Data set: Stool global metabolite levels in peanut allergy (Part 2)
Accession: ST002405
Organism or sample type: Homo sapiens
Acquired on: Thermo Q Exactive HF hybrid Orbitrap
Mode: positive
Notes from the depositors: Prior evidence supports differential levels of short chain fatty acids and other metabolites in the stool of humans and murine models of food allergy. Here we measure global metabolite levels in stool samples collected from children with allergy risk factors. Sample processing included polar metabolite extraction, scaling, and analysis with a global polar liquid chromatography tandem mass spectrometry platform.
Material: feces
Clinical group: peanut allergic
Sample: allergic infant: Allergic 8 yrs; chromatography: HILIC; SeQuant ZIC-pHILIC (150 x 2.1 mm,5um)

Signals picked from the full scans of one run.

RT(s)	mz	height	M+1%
429	237.0878	1.5e5	-
429	397.1307	1.4e5	-
429	242.1305	1.4e5	-
429	178.0718	1.4e5	-
429	191.1030	1.2e5	-
429	200.1281	1.1e5	-
429	140.0710	1.1e5	-
429	210.1131	1.1e5	-
429	240.1095	1.1e5	-
429	231.1340	1.1e5	-
429	371.1431	1.1e5	-
429	174.1175	9.9e4	-
431	114.0556	2.6e5	-
431	273.0854	2.5e5	-
431	192.1233	2.4e5	-
431	202.0713	1.4e5	-
431	157.0610	1.4e5	-
431	366.1779	1.3e5	-
431	257.1430	1.0e5	-
431	264.1795	1.0e5	-
431	216.1232	9.4e4	-
431	332.1898	9.2e4	-
432	481.1871	3.6e5	24
432	211.0712	1.1e5	-
432	246.1340	1.0e5	-
432	397.1354	1.0e5	-
432	136.6653	9.7e4	-
432	259.1566	9.5e4	-
434	137.0166	5.7e5	-
434	135.1019	5.5e5	-
434	262.1659	4.1e5	-
434	133.0322	3.6e5	-
434	242.1031	3.5e5	20
434	276.1428	2.4e5	-
434	152.1285	2.2e5	-
434	199.1080	2.1e5	-
434	128.0712	1.9e5	-
434	239.1400	1.4e5	-
434	74.0608	1.2e5	-
434	287.1445	1.2e5	-
